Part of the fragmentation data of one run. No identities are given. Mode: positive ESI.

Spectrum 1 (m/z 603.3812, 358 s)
n;M/Z;rel. int.
1;171.0993;0.50
2;189.1198;0.73
3;227.1272;1.00
4;245.1451;0.80
5;249.0701;0.49
6;295.2299;0.60
7;369.2311;0.79
8;387.2392;0.89
9;415.2678;0.61
10;443.2679;0.56
11;467.2368;0.52
12;485.2829;0.54
13;539.3192;0.54
14;601.3625;0.54

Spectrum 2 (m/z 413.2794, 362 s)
n;M/Z;rel. int.
1;109.0655;0.26
2;119.0855;0.25
3;121.0385;0.43
4;133.0691;0.30
5;137.0591;0.25
6;139.0490;0.26
7;143.0878;0.26
8;189.1273;0.26
9;211.1332;0.25
10;243.1749;0.26
11;378.2871;0.26
12;395.2697;0.75
13;411.2621;0.26
14;413.2787;1.00

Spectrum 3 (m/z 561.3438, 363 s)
n;M/Z;rel. int.
1;87.0828;0.23
2;99.0870;0.25
3;133.0921;0.22
4;142.8735;0.25
5;153.0830;0.22
6;227.1277;0.46
7;245.1397;0.37
8;259.1635;0.28
9;289.1955;0.24
10;365.1489;0.24
11;365.1586;0.29
12;373.2917;0.24
13;452.2625;0.35
14;561.3416;1.00

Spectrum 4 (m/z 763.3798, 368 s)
n;M/Z;rel. int.
1;108.0904;0.11
2;193.0836;0.11
3;245.1367;0.10
4;321.1433;0.19
5;341.2660;0.27
6;365.1372;0.21
7;384.1724;0.12
8;419.1815;0.19
9;421.2339;1.00
10;421.2916;0.14
11;421.3596;0.10
12;422.2366;0.24
13;563.7949;0.10
14;761.4851;0.16

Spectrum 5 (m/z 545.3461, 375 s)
n;M/Z;rel. int.
1;83.0487;0.41
2;87.0418;0.44
3;105.0373;0.51
4;149.0587;0.41
5;177.1079;0.46
6;181.0804;0.71
7;237.1380;0.42
8;273.2291;0.43
9;327.2051;0.41
10;343.2307;0.46
11;399.7440;0.43
12;427.2860;0.43
13;542.4390;0.45
14;545.3472;1.00

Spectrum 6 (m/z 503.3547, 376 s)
n;M/Z;rel. int.
1;95.0804;0.09
2;149.1272;0.08
3;171.1188;0.08
4;173.0965;0.08
5;183.1206;0.08
6;207.2134;0.08
7;223.0898;0.13
8;293.1842;0.08
9;301.1468;0.09
10;332.1434;0.08
11;381.1919;0.10
12;407.3444;0.12
13;453.2289;0.08
14;503.3559;1.00

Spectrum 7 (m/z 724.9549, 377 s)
n;M/Z;rel. int.
1;102.0708;0.75
2;117.0882;0.61
3;133.0884;0.70
4;247.2060;1.00
5;293.2354;0.63
6;383.1891;0.72
7;396.2686;0.65
8;423.2623;0.77
9;479.2985;0.88
10;709.4587;0.68
11;721.4412;0.77
12;722.3739;0.96
13;723.4227;0.82
14;724.9617;0.74

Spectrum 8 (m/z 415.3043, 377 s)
n;M/Z;rel. int.
1;85.0396;0.06
2;85.0672;0.06
3;189.0837;0.06
4;281.2442;0.06
5;284.2681;0.06
6;289.1768;0.06
7;297.1807;0.06
8;371.2649;0.07
9;379.2737;0.07
10;379.3203;0.06
11;413.2556;0.08
12;413.2803;0.09
13;413.7701;0.06
14;415.3039;1.00

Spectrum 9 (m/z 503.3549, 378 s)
n;M/Z;rel. int.
1;91.0482;0.12
2;142.1225;0.11
3;166.0921;0.10
4;191.0715;0.10
5;236.1507;0.14
6;247.1679;0.11
7;247.1903;0.11
8;277.0916;0.14
9;304.1247;0.10
10;366.2437;0.10
11;421.2410;0.11
12;449.1133;0.10
13;501.3138;0.13
14;503.3542;1.00

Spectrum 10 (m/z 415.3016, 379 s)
n;M/Z;rel. int.
1;95.0863;0.11
2;137.1361;0.14
3;143.1070;0.10
4;184.0677;0.12
5;193.1980;0.12
6;203.0662;0.10
7;245.1386;0.10
8;342.1551;0.11
9;355.2183;0.11
10;356.2850;0.15
11;397.3154;0.14
12;413.2585;0.13
13;413.7173;0.13
14;415.3025;1.00

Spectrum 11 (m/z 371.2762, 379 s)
n;M/Z;rel. int.
1;97.1028;0.11
2;111.0818;0.12
3;137.0988;0.10
4;153.0905;0.10
5;196.2148;0.11
6;261.0634;0.08
7;263.1591;0.08
8;267.0989;0.12
9;268.2556;0.10
10;288.1728;0.08
11;313.2107;0.09
12;352.2967;0.13
13;355.3797;0.11
14;371.2773;1.00

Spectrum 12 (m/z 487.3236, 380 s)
n;M/Z;rel. int.
1;83.0842;0.22
2;93.0736;0.23
3;129.0885;0.22
4;173.1490;0.22
5;292.3018;0.22
6;299.2062;0.29
7;323.2286;0.23
8;334.2046;0.25
9;387.2465;0.25
10;389.2241;0.31
11;469.2889;0.31
12;485.2938;0.22
13;485.3454;0.31
14;487.3220;1.00

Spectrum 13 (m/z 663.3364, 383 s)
n;M/Z;rel. int.
1;225.1466;0.04
2;231.1838;0.04
3;265.1656;0.04
4;319.1843;0.04
5;355.3342;0.03
6;543.3869;0.16
7;544.3910;0.07
8;583.4439;0.05
9;640.5104;0.03
10;649.4234;0.04
11;660.3278;0.03
12;661.3943;0.05
13;661.4456;0.10
14;663.3346;1.00

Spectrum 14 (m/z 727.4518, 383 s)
n;M/Z;rel. int.
1;107.0616;0.12
2;133.0867;0.13
3;459.2773;0.12
4;620.3467;0.14
5;641.3484;0.12
6;649.4514;0.38
7;683.4961;0.12
8;691.4171;0.12
9;701.7557;0.12
10;723.5094;0.13
11;724.4640;0.24
12;725.4217;0.13
13;725.4633;0.12
14;727.4578;1.00

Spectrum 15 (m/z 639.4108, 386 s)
n;M/Z;rel. int.
1;86.0934;0.09
2;127.1073;0.08
3;137.1318;0.12
4;172.1390;0.08
5;179.1779;0.09
6;184.0724;0.30
7;241.1763;0.10
8;467.3754;0.10
9;553.2949;0.09
10;561.4057;0.13
11;621.4135;0.15
12;623.4109;0.08
13;637.4014;0.13
14;639.4093;1.00

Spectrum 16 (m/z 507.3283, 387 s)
n;M/Z;rel. int.
1;109.1009;0.07
2;125.0968;0.04
3;167.1098;0.04
4;199.1285;0.04
5;203.1172;0.04
6;217.2068;0.04
7;235.0852;0.04
8;342.1992;0.04
9;351.2619;0.04
10;391.2459;0.04
11;457.8107;0.04
12;473.2920;0.04
13;490.2954;0.04
14;507.3298;1.00

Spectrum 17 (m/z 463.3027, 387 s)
n;M/Z;rel. int.
1;95.0493;0.06
2;113.1292;0.08
3;149.0858;0.06
4;171.0640;0.06
5;191.1017;0.06
6;203.1683;0.06
7;245.0730;0.06
8;253.0811;0.06
9;320.1922;0.06
10;357.7298;0.07
11;377.1820;0.07
12;424.2625;0.06
13;461.3157;0.07
14;463.3020;1.00

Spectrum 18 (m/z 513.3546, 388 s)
n;M/Z;rel. int.
1;85.1002;0.18
2;124.0787;0.17
3;133.0899;0.17
4;137.0918;0.34
5;177.1178;0.17
6;221.1368;0.17
7;237.1140;0.19
8;245.1480;0.16
9;348.2192;0.16
10;397.2855;0.20
11;410.7816;0.18
12;468.2984;0.18
13;511.3387;0.28
14;513.3536;1.00

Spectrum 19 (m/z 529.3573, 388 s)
n;M/Z;rel. int.
1;85.1039;0.13
2;133.0855;0.16
3;143.1055;0.24
4;227.1282;0.14
5;232.1267;0.15
6;369.2362;0.13
7;382.1294;0.13
8;386.2397;0.20
9;523.3010;0.17
10;526.4277;0.12
11;527.3036;0.15
12;527.3375;0.23
13;527.4320;0.12
14;529.3510;1.00

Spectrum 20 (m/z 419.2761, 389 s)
n;M/Z;rel. int.
1;85.1055;0.12
2;133.0873;0.09
3;141.1598;0.09
4;145.0980;0.08
5;151.0959;0.09
6;223.0684;0.10
7;224.0540;0.08
8;293.1405;0.09
9;318.1992;0.14
10;327.1637;0.11
11;381.1288;0.09
12;384.3196;0.09
13;417.2781;0.12
14;419.2779;1.00

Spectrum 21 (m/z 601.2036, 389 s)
n;M/Z;rel. int.
1;133.0864;0.14
2;170.0883;0.09
3;233.0784;0.17
4;246.1181;0.09
5;300.2397;0.09
6;362.2292;0.11
7;381.0965;0.18
8;415.2628;0.11
9;427.2326;0.10
10;479.1306;0.10
11;479.1699;0.22
12;480.1819;0.09
13;599.3677;0.13
14;601.2046;1.00

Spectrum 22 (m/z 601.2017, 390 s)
n;M/Z;rel. int.
1;121.0910;0.10
2;137.0963;0.07
3;177.1122;0.09
4;184.1566;0.08
5;209.1267;0.07
6;233.0758;0.13
7;245.0852;0.07
8;381.0921;0.17
9;415.2596;0.12
10;459.7894;0.07
11;463.2805;0.08
12;479.1618;0.16
13;599.3174;0.11
14;601.2037;1.00

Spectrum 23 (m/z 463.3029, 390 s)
n;M/Z;rel. int.
1;89.0640;0.13
2;133.0897;0.11
3;166.0867;0.12
4;223.1697;0.12
5;233.0679;0.14
6;298.1765;0.14
7;319.1948;0.13
8;357.6842;0.16
9;429.2646;0.13
10;445.2507;0.12
11;459.2871;0.18
12;460.2831;0.12
13;461.2953;0.13
14;463.3005;1.00

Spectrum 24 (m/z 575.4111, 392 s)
n;M/Z;rel. int.
1;107.0854;0.06
2;119.0926;0.05
3;133.0852;0.06
4;151.1500;0.06
5;183.0827;0.05
6;283.1574;0.05
7;321.1265;0.05
8;337.1112;0.05
9;363.2463;0.05
10;391.2812;0.05
11;573.2957;0.07
12;573.3474;0.08
13;573.4062;0.10
14;575.4149;1.00

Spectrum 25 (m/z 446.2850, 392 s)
n;M/Z;rel. int.
1;89.0591;0.18
2;133.0817;0.26
3;188.1086;0.19
4;221.1375;0.23
5;239.2469;0.17
6;283.1876;0.17
7;351.2096;0.24
8;366.2014;0.20
9;427.1469;0.17
10;435.2901;0.32
11;435.7965;0.17
12;443.3286;0.17
13;444.3397;0.41
14;446.2904;1.00

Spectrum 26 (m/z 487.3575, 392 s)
n;M/Z;rel. int.
1;89.0638;0.10
2;151.0790;0.07
3;151.1133;0.07
4;155.1027;0.08
5;173.0990;0.07
6;225.1169;0.07
7;243.1718;0.10
8;254.1561;0.10
9;254.9505;0.07
10;368.2317;0.07
11;459.2733;0.07
12;485.2856;0.19
13;485.3510;0.14
14;487.3594;1.00

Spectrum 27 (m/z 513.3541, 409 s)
n;M/Z;rel. int.
1;97.1048;0.08
2;110.1100;0.08
3;134.0842;0.08
4;157.0807;0.08
5;218.0940;0.09
6;225.1694;0.07
7;231.1416;0.09
8;237.1630;0.08
9;239.0929;0.08
10;317.1774;0.09
11;377.1587;0.09
12;508.3438;0.10
13;511.3161;0.09
14;513.3570;1.00

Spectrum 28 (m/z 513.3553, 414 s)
n;M/Z;rel. int.
1;134.0955;0.08
2;214.0977;0.10
3;221.1201;0.08
4;221.1808;0.08
5;239.1618;0.10
6;247.1301;0.09
7;275.8326;0.09
8;296.2126;0.08
9;345.1854;0.08
10;397.2755;0.13
11;510.4421;0.08
12;511.3395;0.12
13;511.8018;0.10
14;513.3519;1.00

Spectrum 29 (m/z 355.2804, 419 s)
n;M/Z;rel. int.
1;90.9586;0.08
2;121.1017;0.08
3;123.1130;0.09
4;131.0891;0.07
5;155.0873;0.08
6;161.1370;0.12
7;196.1834;0.06
8;233.1587;0.10
9;245.1969;0.07
10;263.2303;0.07
11;291.2054;0.07
12;293.2480;0.09
13;348.2775;0.09
14;355.2784;1.00

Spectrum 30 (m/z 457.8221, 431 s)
n;M/Z;rel. int.
1;84.9915;0.90
2;99.9847;0.87
3;133.0848;0.90
4;133.1331;0.85
5;151.1152;0.95
6;177.1676;0.80
7;183.1145;0.83
8;213.1368;1.00
9;351.7013;0.90
10;391.7253;0.85
11;401.2300;0.83
12;421.3373;0.93
13;438.2472;0.90
14;455.3311;0.80

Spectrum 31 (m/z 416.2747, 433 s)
n;M/Z;rel. int.
1;132.9907;0.24
2;133.1010;0.23
3;177.1110;0.33
4;202.0989;0.29
5;247.2250;0.26
6;285.2502;0.23
7;350.1793;0.25
8;366.4062;0.24
9;400.2734;0.25
10;401.2382;0.24
11;413.7645;0.26
12;414.2722;0.38
13;414.3534;0.29
14;416.2724;1.00

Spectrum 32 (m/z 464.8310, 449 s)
n;M/Z;rel. int.
1;90.0644;0.35
2;133.0850;1.00
3;177.1092;0.48
4;208.1368;0.31
5;239.1476;0.35
6;333.1898;0.32
7;343.3153;0.32
8;351.2002;0.54
9;351.7049;0.47
10;383.3110;0.43
11;443.3023;0.34
12;449.3807;0.71
13;456.3254;0.72
14;457.3180;0.29

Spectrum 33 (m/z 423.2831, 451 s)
n;M/Z;rel. int.
1;89.0617;0.12
2;91.0764;0.11
3;133.0857;0.16
4;173.1588;0.16
5;185.1033;0.12
6;232.1332;0.16
7;237.1715;0.12
8;307.6867;0.12
9;377.2061;0.11
10;405.3528;0.17
11;406.3644;0.13
12;407.2561;0.13
13;412.7887;0.15
14;423.2797;1.00

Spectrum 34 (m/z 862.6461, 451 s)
n;M/Z;rel. int.
1;97.1035;0.10
2;133.0852;0.22
3;161.1269;0.10
4;176.1089;0.09
5;177.1133;0.18
6;179.1479;0.10
7;191.0102;0.10
8;223.1306;0.10
9;273.1103;0.11
10;541.3098;0.09
11;799.6496;0.09
12;840.2425;0.11
13;845.6233;0.18
14;862.6441;1.00

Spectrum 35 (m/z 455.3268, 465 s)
n;M/Z;rel. int.
1;81.0295;0.34
2;115.0763;0.25
3;115.1127;0.56
4;117.0912;1.00
5;173.1171;0.19
6;173.1525;0.92
7;175.1314;0.43
8;176.1358;0.23
9;233.1726;0.61
10;289.2296;0.15
11;291.2170;0.18
12;347.2757;0.17
13;367.2672;0.15
14;447.2894;0.14

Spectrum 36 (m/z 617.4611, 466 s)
n;M/Z;rel. int.
1;117.0945;0.07
2;163.1102;0.05
3;195.0558;0.05
4;264.1192;0.07
5;327.1965;0.06
6;337.1061;0.05
7;354.2127;0.06
8;497.3815;0.11
9;498.4067;0.05
10;537.4387;0.09
11;557.4094;0.05
12;614.4335;0.06
13;615.4103;0.06
14;617.4583;1.00

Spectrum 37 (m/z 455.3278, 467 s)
n;M/Z;rel. int.
1;115.1123;0.73
2;117.0911;1.00
3;173.1542;0.88
4;174.1525;0.15
5;175.1313;0.39
6;197.1166;0.12
7;231.1978;0.31
8;232.1982;0.15
9;233.1741;0.30
10;307.2465;0.16
11;369.2509;0.18
12;425.2965;0.12
13;428.3122;0.17
14;429.2795;0.13

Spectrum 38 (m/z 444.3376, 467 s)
n;M/Z;rel. int.
1;115.1109;0.14
2;117.0908;1.00
3;117.1161;0.15
4;118.0928;0.29
5;137.1033;0.16
6;172.0891;0.16
7;173.1539;0.23
8;175.1307;0.52
9;176.1331;0.19
10;233.1724;0.33
11;249.7999;0.16
12;301.2139;0.15
13;407.3022;0.21
14;442.3616;0.17

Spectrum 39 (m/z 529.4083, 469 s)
n;M/Z;rel. int.
1;133.0901;0.06
2;175.1301;0.06
3;239.1498;0.07
4;275.1451;0.05
5;291.2126;0.06
6;321.3401;0.06
7;381.2222;0.06
8;449.3810;0.19
9;450.3793;0.09
10;451.3814;0.06
11;492.4178;0.06
12;526.3842;0.06
13;527.3899;0.06
14;529.4069;1.00

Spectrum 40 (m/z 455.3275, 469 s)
n;M/Z;rel. int.
1;82.0345;0.27
2;93.0695;0.23
3;101.0831;0.25
4;115.1124;0.80
5;117.0887;0.38
6;118.0986;0.38
7;173.1544;1.00
8;175.1316;0.39
9;215.1331;0.33
10;231.1970;0.42
11;251.1897;0.33
12;291.1854;0.23
13;291.2148;0.28
14;429.2767;0.38

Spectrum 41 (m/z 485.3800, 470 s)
n;M/Z;rel. int.
1;137.0939;0.05
2;198.1299;0.04
3;200.9486;0.06
4;233.1408;0.05
5;247.1721;0.07
6;281.1700;0.08
7;337.2360;0.05
8;343.3157;0.05
9;405.3545;0.11
10;406.3530;0.10
11;443.3238;0.06
12;467.3605;0.05
13;483.3871;0.06
14;485.3806;1.00

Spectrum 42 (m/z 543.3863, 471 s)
n;M/Z;rel. int.
1;155.1064;0.05
2;157.1218;0.11
3;169.1886;0.06
4;215.1572;0.05
5;233.1534;0.05
6;245.1354;0.05
7;269.1467;0.05
8;332.2667;0.05
9;365.1543;0.05
10;449.3815;0.05
11;450.3885;0.05
12;528.4707;0.05
13;540.3898;0.05
14;543.3872;1.00

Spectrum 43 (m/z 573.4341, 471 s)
n;M/Z;rel. int.
1;85.1002;0.18
2;215.1250;0.14
3;261.1535;0.18
4;273.1441;0.14
5;283.1689;0.18
6;337.0648;0.15
7;425.2312;0.12
8;493.4075;0.25
9;533.3625;0.15
10;537.0018;0.13
11;552.5964;0.13
12;570.5897;0.16
13;571.4116;0.15
14;573.4329;1.00

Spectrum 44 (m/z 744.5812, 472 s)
n;M/Z;rel. int.
1;99.0413;0.15
2;133.0785;0.16
3;151.0764;0.15
4;268.2650;0.17
5;327.1819;0.14
6;345.8296;0.16
7;647.3927;0.25
8;647.4720;1.00
9;648.4669;0.45
10;649.4965;0.20
11;665.4461;0.14
12;695.4180;0.14
13;718.7385;0.14
14;744.5817;0.43

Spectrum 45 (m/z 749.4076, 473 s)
n;M/Z;rel. int.
1;93.0965;0.03
2;157.1255;0.03
3;161.1272;0.03
4;239.0856;0.03
5;265.1071;0.03
6;283.2621;0.03
7;284.2775;0.03
8;322.2298;0.03
9;525.3432;0.03
10;629.4577;0.15
11;630.4589;0.06
12;631.4630;0.03
13;647.4569;0.05
14;749.4101;1.00

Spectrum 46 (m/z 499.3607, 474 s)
n;M/Z;rel. int.
1;95.0802;0.13
2;175.1088;0.09
3;200.1418;0.08
4;227.0897;0.09
5;252.1624;0.09
6;311.1548;0.10
7;371.2598;0.09
8;453.2742;0.13
9;478.3297;0.10
10;496.2607;0.08
11;496.7608;0.10
12;497.2751;0.14
13;497.3690;0.14
14;499.3615;1.00

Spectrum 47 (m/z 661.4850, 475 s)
n;M/Z;rel. int.
1;117.0944;0.03
2;133.0873;0.03
3;135.1167;0.03
4;177.1095;0.03
5;186.1237;0.03
6;195.0583;0.03
7;243.1186;0.03
8;266.1878;0.03
9;365.0851;0.03
10;389.2594;0.03
11;443.2523;0.03
12;541.4074;0.09
13;542.4087;0.04
14;661.4843;1.00

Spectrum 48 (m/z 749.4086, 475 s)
n;M/Z;rel. int.
1;266.0968;0.02
2;283.2637;0.02
3;389.0816;0.03
4;405.2857;0.02
5;414.3282;0.03
6;627.1349;0.03
7;629.4055;0.03
8;629.4576;0.18
9;630.4577;0.07
10;631.4641;0.04
11;648.4755;0.04
12;649.4744;0.06
13;669.5110;0.04
14;749.4073;1.00

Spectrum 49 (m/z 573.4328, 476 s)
n;M/Z;rel. int.
1;81.0349;0.03
2;97.0637;0.02
3;112.1169;0.03
4;114.0951;0.03
5;132.0490;0.02
6;157.0834;0.03
7;161.1301;0.02
8;425.3300;0.03
9;509.8632;0.02
10;561.2017;0.03
11;570.4841;0.02
12;570.6042;0.03
13;571.6019;0.03
14;573.4357;1.00

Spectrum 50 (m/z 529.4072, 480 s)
n;M/Z;rel. int.
1;99.0773;0.11
2;106.0464;0.11
3;133.0832;0.15
4;173.1649;0.09
5;203.1698;0.10
6;261.1089;0.10
7;292.1456;0.10
8;349.7116;0.10
9;449.3840;0.11
10;488.8466;0.13
11;495.8150;0.12
12;501.3268;0.12
13;526.6100;0.16
14;529.4091;1.00

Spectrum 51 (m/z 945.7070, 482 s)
n;M/Z;rel. int.
1;115.1082;0.64
2;117.0921;0.42
3;157.1202;0.28
4;159.1329;0.36
5;159.1537;0.25
6;173.1528;1.00
7;175.1354;0.40
8;176.1380;0.24
9;231.1952;0.54
10;248.1966;0.24
11;249.2017;0.32
12;347.2705;0.44
13;405.3149;0.40
14;900.1011;0.28

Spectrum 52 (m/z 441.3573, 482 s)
n;M/Z;rel. int.
1;93.0694;0.13
2;149.1048;0.18
3;182.8910;0.12
4;190.8671;0.18
5;220.0949;0.18
6;253.1595;0.14
7;305.1732;0.15
8;323.2274;0.11
9;361.3349;0.13
10;387.8055;0.10
11;398.9477;0.09
12;426.2776;0.09
13;435.7121;0.10
14;441.3535;1.00

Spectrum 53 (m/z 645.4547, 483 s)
n;M/Z;rel. int.
1;107.0654;0.10
2;117.0964;0.09
3;175.1324;0.10
4;291.1748;0.07
5;339.2426;0.07
6;345.1109;0.07
7;409.3446;0.09
8;551.4576;0.08
9;552.2295;0.08
10;554.2671;0.10
11;560.4543;0.07
12;585.6719;0.07
13;625.3800;0.08
14;645.4545;1.00

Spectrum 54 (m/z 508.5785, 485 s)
n;M/Z;rel. int.
1;115.0966;0.12
2;123.1175;0.24
3;173.1593;0.13
4;180.9999;0.15
5;224.1432;0.11
6;268.2906;0.10
7;337.0892;0.10
8;337.1989;0.15
9;365.2868;0.11
10;427.3317;0.24
11;471.2910;0.12
12;494.4521;0.10
13;506.3665;0.21
14;508.5787;1.00

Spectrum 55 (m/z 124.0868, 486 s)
n;M/Z;rel. int.
1;106.0706;0.26
2;124.0875;1.00

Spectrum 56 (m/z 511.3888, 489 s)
n;M/Z;rel. int.
1;81.0316;0.27
2;115.0748;0.11
3;115.1123;0.72
4;117.0905;0.61
5;173.1538;1.00
6;174.1570;0.10
7;175.1332;0.44
8;176.1349;0.09
9;185.1366;0.11
10;231.1942;0.24
11;233.1744;0.30
12;289.2372;0.11
13;291.2164;0.19
14;369.2581;0.11

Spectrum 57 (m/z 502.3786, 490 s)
n;M/Z;rel. int.
1;115.1118;0.53
2;115.1318;0.09
3;117.0907;1.00
4;173.1534;0.43
5;174.1551;0.17
6;175.1315;0.48
7;233.1752;0.20
8;233.2168;0.13
9;234.1772;0.21
10;291.2177;0.14
11;292.2101;0.10
12;309.2271;0.09
13;349.2606;0.11
14;367.2704;0.10

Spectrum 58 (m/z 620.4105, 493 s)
n;M/Z;rel. int.
1;89.0581;0.14
2;115.0755;0.15
3;117.0898;0.28
4;133.0874;0.19
5;135.0937;0.17
6;155.0951;0.16
7;177.1147;0.17
8;233.1744;0.35
9;403.2680;0.14
10;513.4118;0.16
11;602.3548;0.15
12;617.9274;0.23
13;618.4225;0.26
14;620.4086;1.00

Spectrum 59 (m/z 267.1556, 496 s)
n;M/Z;rel. int.
1;167.1124;0.31
2;248.2225;0.21
3;249.1395;0.15
4;251.1932;0.30
5;267.1584;1.00

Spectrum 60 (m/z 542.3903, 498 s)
n;M/Z;rel. int.
1;81.0300;0.30
2;115.0738;0.31
3;115.1119;1.00
4;117.0910;0.81
5;135.1025;0.15
6;173.1537;0.93
7;175.1319;0.41
8;185.1337;0.19
9;193.1443;0.15
10;232.2008;0.15
11;233.1747;0.37
12;307.2451;0.19
13;389.2594;0.14
14;430.2905;0.13

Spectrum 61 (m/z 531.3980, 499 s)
n;M/Z;rel. int.
1;115.0753;0.23
2;115.1116;0.66
3;117.0913;1.00
4;135.1076;0.12
5;173.1530;0.54
6;175.1316;0.77
7;183.2147;0.12
8;193.1459;0.14
9;231.1959;0.12
10;233.1734;0.57
11;291.2138;0.22
12;292.2196;0.17
13;349.2569;0.13
14;485.3509;0.13

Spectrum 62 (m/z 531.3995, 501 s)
n;M/Z;rel. int.
1;101.0962;0.23
2;108.0882;0.09
3;115.0754;0.18
4;115.1135;0.64
5;117.0917;1.00
6;145.0336;0.09
7;157.1232;0.14
8;159.1373;0.10
9;173.1525;0.67
10;175.1331;0.84
11;233.1739;0.45
12;251.1840;0.11
13;291.2172;0.27
14;523.3831;0.09

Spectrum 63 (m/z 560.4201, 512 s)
n;M/Z;rel. int.
1;99.0813;0.12
2;101.0985;0.17
3;115.0730;0.11
4;115.1117;0.62
5;117.0912;1.00
6;135.1030;0.16
7;159.1397;0.13
8;173.1173;0.14
9;173.1537;1.00
10;174.1591;0.18
11;175.1328;0.70
12;233.1754;0.66
13;291.2156;0.27
14;349.2591;0.14

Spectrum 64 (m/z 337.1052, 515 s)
n;M/Z;rel. int.
1;180.9117;0.13
2;198.1748;0.10
3;291.1651;0.09
4;291.8825;0.12
5;297.2520;0.07
6;302.3727;0.14
7;304.1691;0.08
8;308.8970;0.10
9;317.1805;0.10
10;318.2383;0.10
11;321.2902;0.10
12;335.1891;0.11
13;335.2203;0.10
14;337.1030;1.00

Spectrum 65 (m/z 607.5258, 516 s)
n;M/Z;rel. int.
1;99.0789;0.08
2;116.0868;0.08
3;117.0880;0.12
4;173.1560;0.14
5;214.1414;0.08
6;231.1906;0.11
7;233.1864;0.08
8;243.1742;0.07
9;272.1974;0.08
10;309.0160;0.09
11;496.3189;0.08
12;503.3459;0.08
13;563.4056;0.08
14;607.5256;1.00

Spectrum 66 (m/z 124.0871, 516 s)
n;M/Z;rel. int.
1;93.0254;0.04
2;124.0878;1.00

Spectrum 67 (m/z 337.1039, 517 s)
n;M/Z;rel. int.
1;284.3012;0.16
2;321.1692;0.19
3;335.2353;0.21
4;337.1031;1.00

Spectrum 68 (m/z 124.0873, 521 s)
n;M/Z;rel. int.
1;83.0605;0.15
2;124.0874;1.00

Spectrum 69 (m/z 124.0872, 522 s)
n;M/Z;rel. int.
1;107.0511;0.16
2;124.0855;1.00

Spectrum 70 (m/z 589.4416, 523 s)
n;M/Z;rel. int.
1;115.0752;0.17
2;115.1121;0.68
3;117.0904;1.00
4;160.1441;0.11
5;173.1541;0.62
6;174.1572;0.11
7;175.1312;0.93
8;231.1953;0.34
9;233.1754;0.40
10;234.1763;0.15
11;291.2166;0.22
12;349.2574;0.17
13;407.2995;0.16
14;425.3068;0.11

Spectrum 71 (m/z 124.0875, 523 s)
n;M/Z;rel. int.
1;123.0900;0.27
2;124.0873;1.00

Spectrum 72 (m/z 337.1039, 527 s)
n;M/Z;rel. int.
1;101.0574;0.06
2;158.0584;0.11
3;173.0915;0.09
4;173.1518;0.08
5;188.9333;0.05
6;297.0677;0.09
7;303.2608;0.06
8;319.1873;0.09
9;319.2171;0.09
10;334.3069;0.05
11;334.6820;0.07
12;335.1850;0.13
13;335.2689;0.05
14;337.1046;1.00

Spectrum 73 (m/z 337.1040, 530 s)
n;M/Z;rel. int.
1;240.2174;0.14
2;291.1543;0.18
3;297.1999;0.05
4;332.3018;0.11
5;333.9774;0.16
6;337.1026;1.00

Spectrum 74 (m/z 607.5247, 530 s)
n;M/Z;rel. int.
1;91.0535;0.10
2;115.1118;0.09
3;117.0899;0.09
4;173.1526;0.20
5;231.1930;0.13
6;237.1193;0.08
7;242.0636;0.10
8;250.2179;0.11
9;258.2481;0.10
10;330.2466;0.09
11;367.2070;0.09
12;396.9175;0.10
13;438.2805;0.09
14;607.5289;1.00

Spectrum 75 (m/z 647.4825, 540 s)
n;M/Z;rel. int.
1;99.0810;0.27
2;115.0741;0.22
3;115.1117;0.65
4;117.0911;0.83
5;135.1020;0.25
6;172.8736;0.15
7;173.1529;0.97
8;174.1543;0.22
9;175.1060;0.27
10;175.1327;1.00
11;176.1364;0.18
12;233.1749;0.89
13;291.2131;0.29
14;407.2997;0.24

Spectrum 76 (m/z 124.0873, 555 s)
n;M/Z;rel. int.
1;123.0918;0.17
2;124.0865;1.00
3;124.3404;0.05

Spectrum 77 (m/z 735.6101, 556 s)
n;M/Z;rel. int.
1;100.1141;0.09
2;101.0978;0.09
3;115.1140;0.11
4;166.1297;0.09
5;232.1166;0.09
6;298.2822;0.09
7;559.8693;0.09
8;689.4315;0.09
9;699.5657;0.09
10;732.5044;0.10
11;732.6561;0.12
12;733.0298;0.11
13;733.1754;0.12
14;735.6075;1.00

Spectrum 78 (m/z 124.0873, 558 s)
n;M/Z;rel. int.
1;82.9459;0.03
2;124.0863;1.00

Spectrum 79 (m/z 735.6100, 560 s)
n;M/Z;rel. int.
1;107.0903;0.13
2;117.0906;0.19
3;173.1500;0.25
4;274.3033;0.10
5;310.2780;0.12
6;365.9493;0.11
7;574.3967;0.10
8;638.4717;0.10
9;729.4771;0.13
10;732.6496;0.13
11;733.0206;0.16
12;733.6467;0.12
13;733.8418;0.11
14;735.6124;1.00

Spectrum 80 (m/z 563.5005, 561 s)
n;M/Z;rel. int.
1;123.1220;0.22
2;173.1537;0.23
3;226.2593;0.20
4;236.2220;0.27
5;247.2440;0.33
6;251.1990;0.17
7;280.1323;0.17
8;299.3052;0.22
9;323.1776;0.22
10;559.7008;0.19
11;560.5492;0.23
12;561.4039;0.17
13;561.5154;0.17
14;563.5034;1.00

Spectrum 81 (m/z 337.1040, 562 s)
n;M/Z;rel. int.
1;162.0790;0.18
2;254.1366;0.30
3;270.9920;0.23
4;293.0642;0.05
5;318.2240;0.19
6;335.1801;0.22
7;337.1049;1.00

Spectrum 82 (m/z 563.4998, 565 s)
n;M/Z;rel. int.
1;101.0730;0.19
2;251.1264;0.11
3;308.2951;0.14
4;327.3366;0.14
5;349.2448;0.05
6;454.0040;0.07
7;515.2855;0.10
8;560.4360;0.07
9;561.3604;0.10
10;561.4044;0.08
11;561.4548;0.10
12;561.5869;0.15
13;563.5000;1.00

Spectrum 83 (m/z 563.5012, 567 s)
n;M/Z;rel. int.
1;233.1741;0.06
2;245.1379;0.06
3;249.1798;0.06
4;251.1244;0.08
5;282.2796;0.05
6;315.1796;0.05
7;319.1625;0.05
8;337.1078;0.05
9;371.1142;0.05
10;549.4769;0.05
11;561.3266;0.14
12;561.3990;0.10
13;561.5133;0.06
14;563.5005;1.00

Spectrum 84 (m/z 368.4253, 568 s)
n;M/Z;rel. int.
1;117.0900;0.06
2;124.0474;0.10
3;196.9905;0.11
4;305.1978;0.13
5;307.1911;0.11
6;349.2150;0.10
7;351.2313;0.09
8;353.2196;0.15
9;366.1436;0.07
10;368.4233;1.00

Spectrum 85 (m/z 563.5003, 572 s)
n;M/Z;rel. int.
1;115.0710;0.13
2;273.1072;0.11
3;282.2729;0.08
4;299.3017;0.16
5;333.1958;0.14
6;381.0547;0.14
7;458.2869;0.11
8;506.4586;0.12
9;509.7626;0.13
10;530.4903;0.10
11;561.2971;0.13
12;561.3322;0.10
13;561.3896;0.13
14;563.4987;1.00

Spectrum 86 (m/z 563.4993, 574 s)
n;M/Z;rel. int.
1;227.2038;0.10
2;251.0664;0.11
3;283.2775;0.10
4;310.3124;0.08
5;347.3159;0.10
6;445.4561;0.13
7;447.3032;0.09
8;494.5675;0.05
9;560.8130;0.05
10;561.3283;0.10
11;561.4405;0.07
12;563.4987;1.00

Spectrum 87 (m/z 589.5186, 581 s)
n;M/Z;rel. int.
1;205.0826;0.19
2;216.9216;0.09
3;217.0800;0.16
4;267.1600;0.12
5;291.2259;0.09
6;292.2940;0.12
7;338.2092;0.15
8;365.0201;0.17
9;527.4672;0.10
10;532.5103;0.14
11;537.6512;0.11
12;587.4760;0.14
13;587.5580;0.15
14;589.5140;1.00

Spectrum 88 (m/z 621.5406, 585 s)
n;M/Z;rel. int.
1;117.0894;0.21
2;226.9337;0.13
3;269.7311;0.16
4;284.2598;0.12
5;307.1526;0.18
6;438.2934;0.16
7;467.3135;0.14
8;496.3228;0.15
9;524.3387;0.14
10;525.8310;0.17
11;604.6074;0.13
12;605.6104;0.16
13;612.4150;0.15
14;621.5432;1.00

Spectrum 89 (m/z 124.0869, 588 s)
n;M/Z;rel. int.
1;121.9645;0.18
2;124.0861;1.00

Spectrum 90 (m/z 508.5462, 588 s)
n;M/Z;rel. int.
1;101.0950;0.13
2;142.9374;0.09
3;157.1202;0.15
4;256.2644;0.13
5;267.1534;0.10
6;270.9754;0.16
7;273.0742;0.12
8;335.0157;0.13
9;354.3769;0.11
10;432.3102;0.12
11;449.3016;0.12
12;506.2747;0.12
13;506.5032;0.11
14;508.5430;1.00

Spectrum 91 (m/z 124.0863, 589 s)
n;M/Z;rel. int.
1;123.0900;0.23
2;124.0871;1.00

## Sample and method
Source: Homo sapiens
MS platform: maXis
Sample: time: Week 8; material: skin swab, lower back; clinical group: healthy; method: reverse phase C18, positive ESI, Maxis Impact II
Dataset: Lululemon clothes study
Keywords: clothes, beauty
